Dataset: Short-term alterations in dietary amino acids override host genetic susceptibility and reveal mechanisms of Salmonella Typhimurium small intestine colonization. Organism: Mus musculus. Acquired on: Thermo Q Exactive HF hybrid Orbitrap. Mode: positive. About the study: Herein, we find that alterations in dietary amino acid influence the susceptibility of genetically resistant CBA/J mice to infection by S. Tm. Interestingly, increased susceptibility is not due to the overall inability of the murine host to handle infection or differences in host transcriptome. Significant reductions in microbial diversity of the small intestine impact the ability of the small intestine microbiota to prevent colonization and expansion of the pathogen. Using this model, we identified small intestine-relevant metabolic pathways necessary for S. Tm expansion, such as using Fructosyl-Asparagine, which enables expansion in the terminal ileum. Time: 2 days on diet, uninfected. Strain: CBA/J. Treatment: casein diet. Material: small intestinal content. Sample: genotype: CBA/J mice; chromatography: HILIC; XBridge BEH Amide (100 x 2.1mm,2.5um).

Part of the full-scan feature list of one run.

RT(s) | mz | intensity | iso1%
206 | 537.3192 | 4.4e5 | -
206 | 162.0761 | 3.4e5 | -
207 | 253.0930 | 4.5e5 | -
207 | 74.0964 | 3.4e6 | -
207 | 166.0724 | 8.8e5 | -
208 | 342.2386 | 6.6e5 | -
208 | 261.0903 | 4.9e5 | -
208 | 771.3811 | 1.6e6 | 44
209 | 768.3843 | 4.0e5 | -
209 | 330.2385 | 9.0e5 | 21
209 | 534.3514 | 3.7e5 | -
211 | 533.2753 | 4.6e5 | -
211 | 534.3518 | 6.8e5 | -
211 | 209.1324 | 1.0e6 | -
211 | 157.1012 | 5.1e5 | -
211 | 91.0545 | 4.9e5 | -
211 | 533.2670 | 4.8e5 | -
212 | 666.3844 | 3.5e5 | -
212 | 516.3386 | 9.8e5 | -
212 | 560.3353 | 5.6e5 | -
213 | 137.0458 | 2.3e6 | -
213 | 516.2810 | 3.6e5 | -
213 | 517.3426 | 3.3e5 | -
214 | 534.2972 | 4.2e5 | -
214 | 534.3519 | 9.7e5 | -
214 | 208.0637 | 5.6e5 | -
214 | 533.3896 | 3.5e5 | -
215 | 279.1702 | 6.6e5 | -
215 | 534.2941 | 3.8e5 | -
216 | 533.1008 | 3.8e5 | 37
216 | 501.2969 | 3.2e5 | -
216 | 319.2419 | 5.0e5 | -
217 | 227.1429 | 8.5e5 | -
217 | 210.1357 | 3.9e5 | -
217 | 533.2876 | 9.7e5 | -
218 | 533.2742 | 6.5e5 | -
218 | 534.2973 | 4.4e5 | -
218 | 533.4185 | 3.8e5 | -
218 | 533.2240 | 3.6e5 | -
218 | 126.0219 | 1.1e6 | -
219 | 537.3273 | 1.5e6 | -
219 | 227.1429 | 8.9e5 | -
219 | 464.2629 | 7.8e5 | -
219 | 174.1237 | 5.2e5 | -
219 | 131.0855 | 4.4e5 | -
219 | 338.2557 | 3.5e5 | -
219 | 516.2761 | 5.2e5 | -
220 | 1041.6058 | 1.1e6 | -
220 | 129.0740 | 3.3e5 | -
220 | 142.0777 | 5.9e5 | -
221 | 141.0698 | 5.8e5 | -
221 | 1033.0926 | 5.7e5 | -
221 | 533.5499 | 4.4e5 | -
221 | 209.1324 | 2.1e6 | -
221 | 1049.1178 | 1.5e6 | -
221 | 171.1168 | 7.5e5 | -
221 | 119.0854 | 5.3e5 | -
221 | 533.1009 | 4.2e5 | -
222 | 530.2188 | 1.6e6 | -
222 | 536.4591 | 1.5e6 | -
222 | 114.6189 | 1.4e6 | -
222 | 126.0219 | 1.2e6 | -
222 | 1032.0911 | 1.2e6 | -
222 | 559.3404 | 9.8e5 | -
222 | 515.3157 | 8.9e5 | -
222 | 114.7304 | 7.1e5 | -
222 | 501.2875 | 6.8e5 | -
222 | 208.0638 | 6.8e5 | -
222 | 530.2053 | 6.0e5 | -
222 | 185.1325 | 5.7e5 | -
222 | 617.3654 | 5.6e5 | -
222 | 116.5107 | 4.8e5 | -
222 | 533.0941 | 4.7e5 | -
222 | 537.4707 | 4.4e5 | -
222 | 531.2133 | 4.3e5 | -
222 | 115.0541 | 4.2e5 | -
222 | 114.6202 | 4.1e5 | -
222 | 181.1011 | 3.6e5 | -
222 | 1041.1052 | 1.8e6 | 30
222 | 133.5814 | 6.9e5 | -
222 | 179.0855 | 3.8e5 | -
223 | 199.1481 | 6.4e5 | -
223 | 1034.5934 | 3.0e6 | 34
223 | 183.1168 | 8.8e5 | -
223 | 464.2736 | 6.9e5 | -
223 | 155.0855 | 5.7e5 | -
223 | 197.1325 | 3.4e5 | -
223 | 225.1637 | 3.2e5 | -
223 | 133.1011 | 3.0e5 | -
223 | 500.2839 | 2.0e6 | -
223 | 519.2975 | 1.2e6 | -
223 | 337.2523 | 1.2e6 | -
223 | 105.0698 | 6.8e5 | -
223 | 534.3588 | 6.8e5 | -
223 | 143.0855 | 6.5e5 | -
223 | 213.1637 | 4.0e5 | -
223 | 128.0620 | 6.6e5 | -
224 | 1040.1030 | 2.5e6 | 108
224 | 104.1070 | 2.4e6 | -
224 | 145.1012 | 6.1e5 | -
224 | 533.5569 | 3.9e5 | -
224 | 157.1012 | 9.2e5 | -
224 | 516.3190 | 6.5e5 | -
224 | 169.1011 | 6.2e5 | -
224 | 202.1801 | 4.9e5 | -
224 | 533.3560 | 2.1e6 | 16
224 | 533.3626 | 1.2e6 | 27
224 | 91.0545 | 7.2e5 | -
224 | 156.0934 | 3.4e5 | -
224 | 165.0698 | 3.0e5 | -
224 | 263.1423 | 7.6e5 | -
225 | 534.3043 | 1.4e6 | -
225 | 534.3089 | 1.3e6 | -
225 | 133.5798 | 1.2e6 | -
225 | 129.0725 | 5.5e5 | -
225 | 159.1168 | 6.3e5 | -
225 | 533.3773 | 5.6e5 | -
225 | 498.2667 | 3.0e5 | -
225 | 533.2945 | 1.7e6 | -
225 | 211.1481 | 3.9e5 | -
226 | 129.0697 | 4.7e5 | -
226 | 533.3890 | 3.4e5 | -
226 | 133.3308 | 2.0e6 | -
226 | 533.1000 | 4.3e5 | 44
226 | 117.0697 | 3.6e5 | -
226 | 533.2674 | 4.5e5 | -
226 | 227.1429 | 6.6e5 | -
226 | 516.3198 | 3.9e5 | -
229 | 533.3792 | 6.5e5 | -
230 | 427.2913 | 1.2e6 | -
230 | 533.3494 | 1.7e6 | -
230 | 74.0964 | 1.6e6 | -
231 | 516.3214 | 3.2e5 | -
231 | 531.3097 | 2.8e6 | -
231 | 539.2840 | 4.4e5 | -
231 | 104.3778 | 3.8e5 | -
232 | 103.8384 | 1.3e6 | -
232 | 265.1545 | 1.0e6 | -
232 | 104.3766 | 1.2e6 | -
232 | 103.8372 | 4.6e5 | -
232 | 532.3136 | 8.6e5 | -
233 | 316.2229 | 5.1e5 | -
233 | 444.1862 | 4.9e5 | -
233 | 514.2831 | 4.8e5 | -
233 | 74.0964 | 2.0e6 | -
233 | 497.3044 | 3.5e5 | -
234 | 126.0661 | 4.2e5 | -
234 | 336.1373 | 1.4e6 | -
234 | 298.1144 | 7.8e5 | -
235 | 680.4796 | 3.1e5 | -
235 | 218.1387 | 5.4e5 | -
235 | 129.0726 | 3.4e5 | -
236 | 74.0964 | 2.6e6 | -
236 | 817.4270 | 4.5e5 | -
236 | 516.3189 | 4.3e5 | -
236 | 516.3204 | 3.7e5 | -
236 | 472.3129 | 3.9e5 | -
236 | 502.3233 | 2.4e6 | 31
237 | 231.1703 | 3.3e6 | 14
237 | 746.4618 | 3.3e5 | -
237 | 533.3064 | 6.9e5 | -
238 | 76.0758 | 2.3e6 | -
238 | 561.3566 | 1.2e6 | 36
239 | 575.3555 | 1.0e6 | -
239 | 560.3764 | 7.7e5 | 31
239 | 619.4097 | 3.8e5 | -
239 | 74.0964 | 2.1e6 | -
239 | 160.1332 | 2.1e6 | -
240 | 533.3493 | 5.1e5 | -
240 | 574.3519 | 3.3e6 | -
240 | 102.1278 | 4.8e5 | -
240 | 289.2232 | 3.2e5 | -
240 | 92.0372 | 8.6e5 | -
241 | 213.1015 | 3.9e5 | -
241 | 307.1221 | 3.7e5 | -
242 | 293.1129 | 7.6e5 | 16
242 | 118.0861 | 4.5e5 | -
242 | 134.1287 | 4.2e5 | -
243 | 179.0352 | 3.4e5 | -
243 | 542.2956 | 3.2e5 | 34
244 | 231.1703 | 1.2e6 | -
244 | 74.0964 | 2.2e6 | -
244 | 92.0372 | 7.8e5 | -
244 | 118.0861 | 4.9e5 | -
244 | 423.1870 | 3.2e5 | 23
245 | 519.3096 | 1.1e6 | -
245 | 721.5062 | 4.8e5 | 55
245 | 538.2805 | 1.2e6 | -
245 | 513.2994 | 6.7e5 | 27
245 | 92.0372 | 7.6e5 | -
246 | 118.0861 | 4.9e5 | -
246 | 560.2626 | 3.3e5 | 28
246 | 74.0964 | 2.6e6 | -
246 | 496.2725 | 8.1e5 | -
246 | 520.3133 | 3.0e5 | -
247 | 231.1703 | 1.2e6 | -
247 | 105.1104 | 4.3e5 | -
247 | 102.1278 | 5.0e5 | -
247 | 478.2620 | 4.4e5 | -
247 | 74.0964 | 2.9e6 | -
248 | 112.0504 | 1.7e6 | -
248 | 302.2073 | 3.9e5 | -
249 | 105.1104 | 3.5e5 | -
249 | 231.1703 | 2.2e6 | -
249 | 471.3289 | 6.1e5 | 23
249 | 228.0978 | 6.9e5 | -
249 | 453.2131 | 3.9e5 | -
250 | 304.1754 | 3.2e6 | 15
251 | 286.1509 | 4.5e5 | 12
251 | 509.2891 | 5.8e5 | -
252 | 228.0979 | 1.9e6 | -
252 | 514.2834 | 5.8e5 | -
252 | 102.1278 | 5.3e5 | -
253 | 413.2758 | 2.1e6 | 22
253 | 434.3264 | 1.5e6 | 29
253 | 228.0979 | 2.1e6 | 10
253 | 263.1424 | 4.0e5 | 15
254 | 102.1278 | 5.1e5 | 9
254 | 435.2578 | 4.8e5 | 21
254 | 549.3203 | 1.2e6 | 27
254 | 250.0798 | 9.7e5 | -
254 | 328.2229 | 9.1e5 | -
254 | 228.0979 | 2.2e6 | 10
255 | 104.1071 | 2.6e6 | -
255 | 668.4002 | 5.1e5 | 39
255 | 556.3479 | 3.1e5 | 33
256 | 533.2722 | 1.9e6 | 31
256 | 295.1652 | 9.9e5 | 17
256 | 265.1547 | 1.0e6 | -
256 | 507.2735 | 4.0e5 | 32
256 | 90.0917 | 1.1e6 | -
257 | 102.1278 | 5.5e5 | -
258 | 500.1666 | 1.0e6 | 22
259 | 127.1229 | 3.3e5 | -
259 | 496.1786 | 3.0e6 | 19
259 | 526.3139 | 2.2e6 | 26
259 | 573.3605 | 3.0e5 | 28
259 | 138.0492 | 8.7e5 | 5
259 | 431.2863 | 3.6e5 | 24
260 | 120.1019 | 3.8e5 | -
260 | 273.0761 | 2.5e6 | 11
260 | 537.1688 | 2.1e6 | 22
260 | 541.1568 | 1.6e6 | 21
260 | 559.1506 | 1.6e6 | 21
260 | 314.1457 | 5.3e5 | -
260 | 545.1449 | 3.0e5 | 22
261 | 313.1253 | 1.3e6 | 11
261 | 127.1230 | 5.6e5 | -
261 | 317.1135 | 4.7e5 | 13
261 | 563.1387 | 1.1e6 | 23
261 | 287.1461 | 3.8e5 | 11
261 | 127.1230 | 5.8e5 | -
261 | 160.1333 | 3.9e5 | -
262 | 84.0812 | 3.1e5 | 7
262 | 295.0581 | 1.4e6 | 12
262 | 102.1278 | 5.4e5 | -
262 | 127.1230 | 5.3e5 | 10
263 | 328.1363 | 2.4e6 | 12
263 | 332.1243 | 9.1e5 | -
265 | 375.2713 | 5.3e5 | 17
265 | 316.2230 | 1.9e6 | 15
267 | 360.2014 | 4.7e5 | 19
267 | 152.0567 | 1.7e6 | -
267 | 120.1019 | 1.1e6 | -
267 | 302.2074 | 1.5e6 | -
267 | 148.0427 | 4.0e5 | 6
268 | 141.0340 | 1.9e6 | -
268 | 324.1892 | 3.5e5 | 15
268 | 302.1499 | 7.7e5 | 18
269 | 461.1076 | 3.4e5 | 26
269 | 329.1494 | 3.9e5 | 21
269 | 568.2914 | 4.3e5 | 29
270 | 120.1019 | 1.8e6 | -
270 | 588.2550 | 6.0e5 | 30
270 | 362.2171 | 1.9e6 | 18
270 | 563.3360 | 1.8e6 | -
271 | 546.3095 | 1.7e6 | 28
271 | 431.0972 | 8.3e5 | 23
271 | 269.1072 | 5.9e5 | 6
271 | 564.3394 | 5.3e5 | -
272 | 700.3859 | 5.3e5 | 33
272 | 130.0499 | 3.2e5 | -
272 | 190.0710 | 4.7e5 | 8
272 | 375.1873 | 3.7e5 | 19
273 | 713.0666 | 1.3e6 | -
273 | 711.0695 | 1.1e6 | 16
273 | 709.0725 | 5.1e5 | -
273 | 715.0636 | 1.0e6 | -
275 | 717.0606 | 5.2e5 | -
275 | 532.2939 | 1.2e6 | 29
275 | 102.1278 | 5.5e5 | -
276 | 74.0964 | 3.4e6 | -
276 | 549.3204 | 1.5e6 | 29
276 | 597.2873 | 1.4e6 | 29
276 | 700.8874 | 3.7e5 | -
277 | 473.2970 | 9.5e5 | 23
277 | 602.3533 | 4.6e5 | 35
277 | 360.2015 | 4.5e5 | 19
278 | 137.0710 | 1.7e6 | -
278 | 332.2178 | 4.7e5 | -
278 | 347.1084 | 6.7e5 | -
278 | 205.0820 | 8.8e5 | 7
278 | 445.1928 | 7.1e5 | 21
278 | 118.0862 | 5.5e5 | -
279 | 407.2387 | 2.6e6 | 19
280 | 391.2186 | 1.7e6 | 18
280 | 368.1428 | 8.0e5 | 16
280 | 154.0975 | 3.1e5 | -
280 | 263.1390 | 8.5e5 | 15
280 | 371.1924 | 5.6e5 | 17
280 | 390.1981 | 3.4e5 | 21
280 | 467.1748 | 3.3e5 | 26
283 | 205.1265 | 1.6e6 | 9
283 | 205.0972 | 1.8e6 | -
283 | 146.0925 | 9.8e5 | -
283 | 690.3374 | 9.2e5 | 34
283 | 347.0906 | 4.7e5 | 13
284 | 290.1597 | 3.2e5 | 14
285 | 170.9699 | 3.2e5 | -
286 | 146.0924 | 1.7e6 | -
286 | 205.1264 | 8.5e5 | -
286 | 120.0807 | 2.5e6 | -
286 | 748.4234 | 1.3e6 | -
286 | 712.3193 | 9.9e5 | 33
286 | 463.2582 | 4.8e5 | -
286 | 346.2334 | 3.4e5 | 18
287 | 189.0739 | 3.1e6 | -
287 | 749.4268 | 5.2e5 | 25
287 | 770.4053 | 4.4e5 | -
287 | 295.1651 | 1.2e6 | -
287 | 144.0808 | 6.7e5 | -
287 | 550.3233 | 4.9e5 | 25
288 | 121.0840 | 1.5e6 | -
288 | 118.0650 | 1.1e6 | -
288 | 651.2768 | 4.2e5 | 38
288 | 141.0339 | 3.1e5 | -
288 | 103.0543 | 1.8e6 | -
288 | 128.1309 | 1.2e6 | -
289 | 562.2505 | 2.0e6 | 28
289 | 157.0761 | 1.4e6 | -
289 | 144.0808 | 1.1e6 | -
289 | 302.2072 | 6.7e5 | 17
289 | 179.1178 | 4.3e5 | -
289 | 289.1949 | 4.2e5 | -
289 | 143.0728 | 3.2e5 | -
289 | 159.0917 | 2.7e6 | -
289 | 128.1310 | 1.5e6 | -
289 | 206.0946 | 4.9e5 | -
290 | 288.1916 | 2.8e6 | -
290 | 412.2055 | 1.7e6 | 28
290 | 492.2813 | 1.5e6 | 32
290 | 132.0807 | 8.6e5 | -
290 | 192.0927 | 7.1e5 | -
290 | 170.0600 | 4.8e5 | -
290 | 221.0920 | 4.2e5 | -
290 | 530.2972 | 3.6e5 | 38
290 | 332.2289 | 3.3e5 | 19
290 | 358.1605 | 2.7e6 | 16
290 | 484.3127 | 2.4e6 | -
290 | 380.1425 | 2.1e6 | -
290 | 146.0600 | 2.1e6 | 11
290 | 310.1734 | 1.8e6 | -
290 | 506.2950 | 8.6e5 | 25
290 | 175.0866 | 3.7e5 | -
290 | 162.1105 | 3.1e5 | -
290 | 160.0951 | 3.1e5 | -
290 | 130.0650 | 5.8e5 | 14
290 | 118.0650 | 1.9e6 | -
291 | 209.1193 | 1.0e6 | -
291 | 523.2397 | 7.9e5 | 25
291 | 485.3163 | 6.4e5 | 21
291 | 218.0924 | 4.7e5 | 16
291 | 558.2365 | 4.4e5 | -
291 | 381.1458 | 3.3e5 | -
291 | 209.1222 | 3.5e5 | -
291 | 453.2704 | 3.2e5 | -
291 | 149.0597 | 9.1e5 | -
291 | 431.1687 | 8.0e5 | 30
291 | 130.0650 | 3.7e5 | -
291 | 421.2441 | 3.1e5 | -
291 | 166.6298 | 3.1e5 | -
292 | 230.0979 | 8.3e5 | 14
292 | 243.0530 | 7.4e5 | -
292 | 131.0491 | 1.3e6 | -
292 | 249.0609 | 9.0e5 | 12
292 | 617.2714 | 6.6e5 | -
292 | 91.0545 | 6.5e5 | -
292 | 239.1365 | 6.2e5 | -
292 | 167.0834 | 4.8e5 | -
292 | 165.5454 | 3.3e5 | -
292 | 218.1580 | 7.2e5 | -
292 | 107.0491 | 7.1e5 | -
292 | 607.3811 | 4.8e5 | 30
293 | 173.1302 | 1.5e6 | 12
293 | 235.1189 | 3.6e5 | -
293 | 525.2572 | 9.1e5 | -
293 | 481.2575 | 6.3e5 | -
293 | 149.0598 | 8.7e5 | 14
293 | 874.4411 | 7.6e5 | 51
293 | 896.4230 | 7.5e5 | -
